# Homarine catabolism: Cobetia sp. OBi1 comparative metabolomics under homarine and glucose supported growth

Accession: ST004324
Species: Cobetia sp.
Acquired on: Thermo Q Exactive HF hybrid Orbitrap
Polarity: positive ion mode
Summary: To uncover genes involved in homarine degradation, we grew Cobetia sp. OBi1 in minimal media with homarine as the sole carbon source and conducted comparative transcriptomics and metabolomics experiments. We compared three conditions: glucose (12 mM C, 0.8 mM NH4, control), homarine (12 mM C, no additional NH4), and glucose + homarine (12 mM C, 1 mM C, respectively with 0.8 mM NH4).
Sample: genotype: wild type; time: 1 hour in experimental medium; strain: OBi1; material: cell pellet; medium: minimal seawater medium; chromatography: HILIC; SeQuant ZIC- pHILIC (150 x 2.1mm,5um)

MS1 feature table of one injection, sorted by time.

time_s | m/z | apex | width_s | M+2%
538 | 261.144 | 8.1e3 | 6 | -
539 | 762.099 | 1.1e4 | 33 | -
539 | 229.199 | 9.8e3 | 6 | -
539 | 186.185 | 9.2e3 | 34 | -
539 | 336.642 | 8.3e3 | 10 | -
539 | 217.089 | 7.7e3 | 8 | -
540 | 578.572 | 1.2e4 | 16 | -
540 | 199.037 | 8.8e3 | 12 | -
541 | 176.092 | 3.4e4 | 15 | -
541 | 714.029 | 2.2e4 | 24 | -
541 | 187.144 | 1.7e4 | 119 | -
541 | 126.092 | 1.1e4 | 38 | -
541 | 580.571 | 1.0e4 | 9 | -
542 | 493.214 | 3.1e4 | 14 | -
542 | 117.068 | 2.0e4 | 10 | -
542 | 194.010 | 9.8e3 | 28 | -
542 | 115.050 | 9.4e3 | 19 | -
542 | 120.096 | 1.6e4 | 13 | -
542 | 137.107 | 1.0e4 | 5 | -
543 | 194.048 | 1.5e4 | 15 | -
543 | 124.112 | 1.5e4 | 17 | -
543 | 735.993 | 1.3e4 | 13 | -
543 | 449.049 | 1.2e4 | 15 | -
543 | 392.288 | 1.0e4 | 6 | -
544 | 209.043 | 2.6e4 | 12 | -
544 | 143.064 | 2.0e4 | 17 | -
544 | 150.027 | 1.1e4 | 7 | -
545 | 76.103 | 3.8e4 | 13 | -
545 | 343.006 | 1.6e4 | 30 | -
545 | 873.574 | 1.1e4 | 5 | -
545 | 154.086 | 1.0e4 | 6 | -
546 | 60.058 | 6.6e4 | 9 | -
546 | 110.035 | 4.3e4 | 10 | -
546 | 139.018 | 3.0e4 | 13 | -
546 | 577.575 | 2.1e4 | 6 | -
546 | 311.066 | 1.3e4 | 10 | -
546 | 75.097 | 1.2e4 | 8 | -
546 | 130.123 | 1.1e4 | 62 | -
546 | 67.042 | 1.0e4 | 8 | -
546 | 231.134 | 9.4e3 | 10 | -
546 | 129.066 | 9.3e3 | 34 | -
546 | 226.180 | 8.0e3 | 9 | -
547 | 153.041 | 8.2e4 | 13 | -
547 | 232.044 | 3.0e4 | 17 | -
547 | 147.044 | 2.0e4 | 10 | -
547 | 183.035 | 1.8e4 | 11 | -
547 | 610.056 | 1.4e4 | 13 | -
547 | 98.060 | 1.3e4 | 70 | -
547 | 212.212 | 1.1e4 | 101 | -
548 | 311.549 | 4.6e4 | 12 | -
548 | 158.045 | 4.5e4 | 11 | -
548 | 157.029 | 2.8e4 | 10 | -
548 | 313.545 | 2.8e4 | 12 | -
548 | 394.049 | 2.0e4 | 9 | -
548 | 183.996 | 1.6e4 | 21 | -
548 | 388.073 | 1.5e4 | 12 | -
548 | 181.999 | 1.3e4 | 34 | -
548 | 342.152 | 1.1e4 | 8 | -
548 | 75.094 | 1.1e4 | 39 | -
549 | 135.030 | 8.6e4 | 13 | -
549 | 156.045 | 5.1e4 | 11 | -
549 | 417.555 | 3.9e4 | 13 | -
549 | 181.127 | 1.1e4 | 11 | -
549 | 743.096 | 8.1e3 | 6 | -
550 | 288.087 | 5.3e4 | 11 | -
550 | 871.078 | 4.0e4 | 18 | -
550 | 341.045 | 3.2e4 | 17 | -
550 | 823.067 | 3.1e4 | 19 | -
550 | 711.569 | 2.7e4 | 6 | -
550 | 815.078 | 2.1e4 | 4 | -
550 | 270.148 | 2.0e4 | 23 | -
550 | 162.089 | 1.5e4 | 11 | -
550 | 101.108 | 1.4e4 | 57 | -
550 | 343.042 | 1.3e4 | 13 | -
550 | 60.067 | 1.1e4 | 24 | -
551 | 442.060 | 5.3e4 | 14 | -
551 | 608.058 | 4.5e4 | 13 | -
551 | 876.070 | 4.4e4 | 9 | -
551 | 450.048 | 4.2e4 | 17 | -
551 | 378.133 | 3.9e4 | 9 | -
551 | 604.065 | 3.5e4 | 10 | -
551 | 392.052 | 3.3e4 | 6 | -
551 | 306.081 | 3.2e4 | 12 | -
551 | 115.087 | 3.2e4 | 13 | -
551 | 145.069 | 2.6e4 | 10 | -
551 | 230.047 | 2.4e4 | 15 | -
551 | 715.564 | 2.2e4 | 14 | -
551 | 213.094 | 1.7e4 | 17 | -
552 | 872.077 | 7.1e4 | 11 | 82
552 | 606.062 | 6.2e4 | 11 | -
552 | 123.044 | 5.1e4 | 13 | -
552 | 91.055 | 4.3e4 | 15 | -
552 | 397.045 | 2.9e4 | 4 | -
552 | 550.562 | 2.6e4 | 10 | -
552 | 579.572 | 2.0e4 | 6 | -
555 | 552.559 | 7.1e4 | 5 | -
555 | 90.061 | 6.0e4 | 4 | -
555 | 289.041 | 4.1e4 | 16 | -
557 | 819.073 | 8.4e4 | 5 | -
557 | 821.070 | 6.7e4 | 10 | -
580 | 821.070 | 6.9e4 | 8 | -
581 | 711.569 | 7.4e4 | 8 | -
581 | 312.547 | 7.1e4 | 9 | -
582 | 503.052 | 8.6e4 | 6 | -
582 | 823.066 | 7.2e4 | 4 | -
583 | 364.552 | 6.1e4 | 8 | -
584 | 256.081 | 8.5e4 | 14 | -
584 | 716.026 | 7.3e4 | 7 | -
584 | 162.112 | 5.9e4 | 7 | -
585 | 873.075 | 8.0e4 | 5 | -
585 | 875.071 | 5.9e4 | 7 | -
585 | 870.080 | 3.7e4 | 6 | -
586 | 720.019 | 5.0e4 | 11 | -
586 | 84.058 | 4.6e4 | 5 | -
588 | 61.048 | 3.3e4 | 12 | -
588 | 107.087 | 1.5e4 | 6 | -
589 | 122.097 | 5.7e4 | 72 | -
589 | 135.048 | 3.2e4 | 51 | -
590 | 247.129 | 4.1e4 | 15 | -
590 | 143.173 | 3.2e4 | 5 | -
590 | 198.011 | 2.4e4 | 10 | -
590 | 766.094 | 2.0e4 | 5 | -
590 | 227.072 | 1.9e4 | 4 | -
590 | 764.096 | 1.9e4 | 4 | -
590 | 67.042 | 1.0e4 | 14 | -
591 | 714.030 | 3.3e4 | 5 | -
591 | 106.053 | 3.2e4 | 7 | -
591 | 343.006 | 1.8e4 | 8 | -
591 | 66.035 | 1.6e4 | 31 | -
592 | 130.086 | 2.7e4 | 58 | -
592 | 264.085 | 2.5e4 | 6 | -
592 | 133.063 | 1.4e4 | 11 | -
592 | 88.087 | 1.0e4 | 6 | -
593 | 173.021 | 8.5e4 | 9 | -
594 | 292.115 | 6.5e4 | 6 | -
594 | 235.093 | 1.2e4 | 5 | -
594 | 790.347 | 9.6e3 | 5 | -
595 | 338.342 | 8.1e4 | 44 | -
595 | 292.014 | 7.7e4 | 66 | -
595 | 124.076 | 6.4e4 | 20 | -
595 | 186.076 | 3.6e4 | 13 | -
595 | 152.057 | 2.9e4 | 7 | -
595 | 141.103 | 2.1e4 | 13 | -
595 | 244.118 | 1.7e4 | 20 | -
595 | 284.099 | 1.7e4 | 14 | -
595 | 145.069 | 1.5e4 | 11 | -
595 | 256.166 | 9.5e3 | 46 | -
595 | 415.212 | 8.8e3 | 29 | -
595 | 336.326 | 7.6e3 | 9 | -
596 | 98.060 | 8.1e4 | 9 | -
596 | 116.071 | 5.9e4 | 15 | -
596 | 198.097 | 4.3e4 | 5 | -
596 | 285.014 | 3.2e4 | 7 | -
596 | 155.087 | 2.9e4 | 8 | -
596 | 537.073 | 2.8e4 | 6 | -
596 | 182.033 | 2.5e4 | 10 | -
596 | 348.980 | 2.4e4 | 7 | -
596 | 515.091 | 2.2e4 | 6 | -
596 | 350.121 | 2.0e4 | 8 | -
596 | 257.153 | 1.7e4 | 5 | -
596 | 199.048 | 1.7e4 | 14 | -
596 | 226.107 | 1.6e4 | 9 | -
596 | 559.054 | 1.6e4 | 5 | -
596 | 133.061 | 1.6e4 | 17 | -
596 | 332.145 | 1.1e4 | 7 | -
596 | 130.050 | 9.7e3 | 8 | -
596 | 210.196 | 8.6e3 | 11 | -
596 | 279.019 | 8.3e3 | 6 | -
597 | 153.090 | 8.1e4 | 10 | -
597 | 325.035 | 5.4e4 | 10 | -
597 | 284.197 | 2.9e4 | 55 | -
597 | 306.996 | 2.7e4 | 9 | -
597 | 106.053 | 2.5e4 | 7 | -
597 | 117.114 | 2.3e4 | 13 | -
597 | 450.991 | 2.2e4 | 9 | -
597 | 451.116 | 1.9e4 | 12 | -
597 | 312.041 | 1.9e4 | 36 | -
597 | 205.056 | 1.8e4 | 14 | -
597 | 480.128 | 1.7e4 | 6 | -
597 | 141.074 | 1.6e4 | 42 | -
597 | 472.973 | 1.2e4 | 8 | -
597 | 151.097 | 8.9e3 | 40 | -
598 | 347.017 | 7.1e4 | 6 | -
598 | 82.945 | 4.9e4 | 14 | -
598 | 174.076 | 4.3e4 | 13 | -
598 | 250.051 | 3.8e4 | 41 | -
598 | 366.116 | 2.3e4 | 7 | -
598 | 133.134 | 1.9e4 | 50 | -
598 | 155.054 | 1.3e4 | 24 | -
598 | 138.906 | 1.2e4 | 7 | -
598 | 112.095 | 1.0e4 | 43 | -
598 | 166.073 | 9.5e3 | 6 | -
598 | 138.055 | 9.5e3 | 12 | -
598 | 256.264 | 9.4e3 | 27 | -
598 | 260.150 | 8.7e3 | 24 | -
598 | 154.134 | 8.5e3 | 38 | -
598 | 212.212 | 8.1e3 | 9 | -
599 | 194.118 | 8.8e4 | 66 | -
599 | 219.134 | 3.7e4 | 31 | -
599 | 368.099 | 3.0e4 | 46 | -
599 | 178.072 | 2.3e4 | 16 | -
599 | 140.070 | 2.1e4 | 12 | -
599 | 292.035 | 2.1e4 | 14 | -
599 | 383.400 | 1.3e4 | 20 | -
599 | 166.059 | 1.3e4 | 37 | -
599 | 502.109 | 1.2e4 | 7 | -
599 | 152.949 | 1.1e4 | 9 | -
599 | 107.071 | 1.1e4 | 37 | -
599 | 191.111 | 9.0e3 | 5 | -
599 | 273.254 | 8.9e3 | 36 | -
599 | 155.118 | 8.2e3 | 11 | -
600 | 90.092 | 5.1e4 | 73 | -
600 | 398.994 | 2.4e4 | 22 | -
600 | 103.087 | 2.4e4 | 50 | -
600 | 140.959 | 1.4e4 | 28 | -
600 | 157.097 | 1.3e4 | 32 | -
600 | 680.480 | 1.1e4 | 36 | -
600 | 227.072 | 1.1e4 | 12 | -
600 | 432.062 | 1.0e4 | 6 | -
600 | 262.140 | 9.7e3 | 12 | -
600 | 318.301 | 9.7e3 | 9 | -
600 | 65.020 | 9.7e3 | 27 | -
600 | 98.919 | 9.5e3 | 11 | -
600 | 226.054 | 9.3e3 | 6 | -
601 | 112.076 | 3.7e4 | 63 | -
601 | 96.922 | 2.8e4 | 16 | -
601 | 400.992 | 1.4e4 | 16 | -
601 | 165.033 | 1.2e4 | 14 | -
601 | 288.253 | 1.0e4 | 18 | -
602 | 134.081 | 2.5e4 | 16 | -
602 | 552.872 | 1.5e4 | 8 | -
602 | 226.069 | 1.2e4 | 11 | -
602 | 124.100 | 1.1e4 | 20 | -
602 | 234.185 | 9.5e3 | 37 | -
602 | 497.209 | 8.6e3 | 17 | -
603 | 180.003 | 3.0e4 | 13 | -
603 | 206.103 | 1.2e4 | 16 | -
603 | 223.985 | 8.0e3 | 9 | -
604 | 198.043 | 6.2e4 | 14 | -
604 | 60.058 | 4.4e4 | 15 | -
604 | 221.988 | 2.6e4 | 12 | -
604 | 202.069 | 1.2e4 | 16 | -
604 | 297.106 | 1.1e4 | 11 | -
604 | 320.182 | 1.1e4 | 10 | -
604 | 147.977 | 1.0e4 | 7 | -
604 | 180.062 | 8.9e3 | 13 | -
604 | 358.201 | 8.7e3 | 16 | -
605 | 305.070 | 1.9e4 | 10 | -
605 | 100.040 | 1.2e4 | 49 | -
605 | 121.063 | 1.2e4 | 11 | -
605 | 142.047 | 1.1e4 | 13 | -
605 | 363.029 | 7.6e3 | 7 | -
606 | 275.124 | 2.6e4 | 10 | -
606 | 97.084 | 2.0e4 | 56 | -
606 | 195.122 | 1.7e4 | 52 | -
606 | 375.117 | 1.5e4 | 12 | -
606 | 270.118 | 7.8e3 | 9 | -
607 | 370.046 | 2.4e4 | 16 | -
607 | 275.074 | 2.2e4 | 9 | -
607 | 187.144 | 2.1e4 | 33 | -
607 | 249.106 | 1.3e4 | 9 | -
607 | 79.990 | 1.1e4 | 22 | -
607 | 230.140 | 9.5e3 | 37 | -
607 | 151.035 | 8.9e3 | 36 | -
607 | 262.238 | 8.5e3 | 22 | -
608 | 315.051 | 1.0e4 | 10 | -
608 | 106.066 | 7.5e3 | 8 | -
609 | 339.086 | 1.1e4 | 15 | -
609 | 385.099 | 1.1e4 | 12 | -
609 | 154.025 | 8.4e3 | 10 | -
610 | 180.087 | 4.1e4 | 19 | -
610 | 233.063 | 3.0e4 | 21 | -
610 | 129.041 | 2.2e4 | 15 | -
610 | 247.166 | 1.6e4 | 24 | -
610 | 274.090 | 1.1e4 | 9 | -
611 | 148.097 | 6.9e4 | 15 | -
611 | 106.053 | 2.7e4 | 18 | -
611 | 168.003 | 1.2e4 | 14 | -
611 | 363.083 | 7.7e3 | 7 | -
612 | 205.068 | 6.0e4 | 17 | -
612 | 147.074 | 3.3e4 | 17 | -
612 | 189.985 | 1.9e4 | 16 | -
612 | 182.067 | 1.0e4 | 13 | -
613 | 354.051 | 1.9e4 | 42 | -
613 | 400.888 | 1.8e4 | 34 | -
613 | 252.108 | 1.3e4 | 14 | -
613 | 282.119 | 1.2e4 | 12 | -
613 | 348.071 | 9.3e3 | 8 | -
613 | 278.995 | 9.2e3 | 6 | -
613 | 176.007 | 8.8e3 | 8 | -
614 | 261.145 | 5.0e4 | 11 | -
614 | 810.133 | 4.1e4 | 21 | -
614 | 339.264 | 2.0e4 | 47 | -
614 | 191.103 | 1.6e4 | 11 | -
614 | 305.085 | 1.3e4 | 12 | -
614 | 171.074 | 1.2e4 | 13 | -
614 | 189.020 | 1.0e4 | 22 | -
614 | 234.097 | 1.0e4 | 11 | -
614 | 114.075 | 7.8e3 | 12 | -
615 | 124.041 | 1.8e4 | 22 | -
615 | 814.142 | 1.7e4 | 27 | -
615 | 220.075 | 1.5e4 | 31 | -
615 | 171.186 | 7.7e3 | 31 | -
616 | 143.094 | 4.3e4 | 12 | -
616 | 278.903 | 1.7e4 | 27 | -
616 | 227.067 | 7.8e3 | 13 | -
617 | 190.045 | 1.0e4 | 10 | -
618 | 128.071 | 6.5e4 | 13 | -
618 | 165.067 | 2.1e4 | 46 | -
618 | 82.066 | 1.0e4 | 22 | -
619 | 122.072 | 3.1e4 | 37 | -
619 | 166.064 | 2.4e4 | 47 | -
619 | 125.038 | 2.1e4 | 46 | -
619 | 242.223 | 1.7e4 | 48 | -
619 | 218.936 | 1.3e4 | 19 | -
619 | 210.930 | 1.0e4 | 17 | -
619 | 122.081 | 1.0e4 | 35 | -
619 | 115.050 | 8.7e3 | 15 | -
619 | 122.006 | 8.3e3 | 17 | -
620 | 127.073 | 6.4e4 | 64 | -
620 | 259.148 | 5.4e4 | 41 | -
620 | 120.056 | 4.4e4 | 6 | -
620 | 141.000 | 4.3e4 | 37 | -
620 | 232.120 | 3.2e4 | 63 | -
620 | 212.074 | 2.9e4 | 21 | -
620 | 111.067 | 2.8e4 | 33 | -
620 | 91.051 | 2.5e4 | 57 | -
620 | 84.056 | 2.5e4 | 19 | -
620 | 123.056 | 2.3e4 | 15 | -
620 | 86.097 | 2.3e4 | 21 | -
620 | 106.065 | 2.3e4 | 11 | -
620 | 97.992 | 2.0e4 | 42 | -
620 | 144.927 | 1.9e4 | 19 | -
620 | 113.046 | 1.7e4 | 22 | -
620 | 124.041 | 1.6e4 | 22 | -
620 | 134.097 | 1.5e4 | 16 | -
620 | 108.081 | 1.5e4 | 44 | -
620 | 127.087 | 1.5e4 | 27 | -
620 | 107.967 | 1.5e4 | 23 | -
620 | 132.965 | 1.5e4 | 42 | -
620 | 182.048 | 1.5e4 | 38 | -
620 | 120.081 | 1.4e4 | 24 | -
620 | 97.051 | 1.3e4 | 13 | -
620 | 228.048 | 1.3e4 | 11 | -
620 | 226.053 | 1.1e4 | 14 | -
620 | 126.077 | 1.1e4 | 7 | -
620 | 156.102 | 1.1e4 | 48 | -
620 | 204.087 | 1.0e4 | 7 | -
620 | 150.091 | 8.7e3 | 35 | -
620 | 113.060 | 8.1e3 | 22 | -
620 | 140.143 | 7.9e3 | 24 | -
622 | 96.056 | 6.6e4 | 12 | -
622 | 119.069 | 4.8e4 | 29 | -
622 | 97.040 | 3.7e4 | 37 | -
622 | 69.045 | 3.0e4 | 35 | -
622 | 210.058 | 1.5e4 | 21 | -
622 | 91.042 | 1.4e4 | 27 | -
622 | 154.086 | 9.2e3 | 40 | -
622 | 317.057 | 8.4e3 | 8 | -
623 | 128.954 | 7.0e4 | 24 | -
623 | 62.982 | 3.4e4 | 32 | -
623 | 92.071 | 2.5e4 | 52 | -
623 | 85.040 | 9.7e3 | 8 | -
624 | 301.083 | 7.9e4 | 11 | -
624 | 354.099 | 3.3e4 | 41 | -
624 | 323.065 | 2.7e4 | 12 | -
624 | 269.035 | 2.4e4 | 37 | -
624 | 382.130 | 2.0e4 | 29 | -
624 | 181.997 | 1.6e4 | 36 | -
624 | 78.956 | 1.6e4 | 27 | -
624 | 345.046 | 1.3e4 | 10 | -
624 | 811.136 | 1.3e4 | 19 | -
624 | 469.939 | 1.3e4 | 27 | -
624 | 172.153 | 1.2e4 | 42 | -
624 | 268.155 | 1.1e4 | 22 | -
624 | 225.035 | 9.4e3 | 15 | -
624 | 400.992 | 7.7e3 | 7 | -
625 | 161.096 | 1.2e4 | 20 | -
625 | 176.128 | 1.1e4 | 10 | -
625 | 140.986 | 1.0e4 | 43 | -
625 | 101.060 | 1.0e4 | 20 | -
625 | 244.191 | 9.0e3 | 30 | -
625 | 175.054 | 7.9e3 | 20 | -
626 | 109.101 | 1.0e4 | 41 | -
627 | 141.051 | 2.4e4 | 46 | -
627 | 214.984 | 2.3e4 | 23 | -
627 | 834.121 | 1.9e4 | 20 | -
627 | 193.095 | 1.7e4 | 37 | -
627 | 117.102 | 1.4e4 | 21 | -
627 | 220.133 | 1.3e4 | 40 | -
627 | 312.117 | 1.2e4 | 12 | -
627 | 304.114 | 1.1e4 | 12 | -
627 | 242.064 | 1.0e4 | 4 | -
627 | 126.092 | 8.7e3 | 43 | -
627 | 106.046 | 8.2e3 | 14 | -
627 | 108.045 | 8.1e3 | 9 | -
627 | 115.076 | 7.8e3 | 11 | -
628 | 216.086 | 8.6e4 | 48 | -
628 | 203.139 | 6.4e4 | 12 | -
628 | 207.018 | 6.3e4 | 36 | -
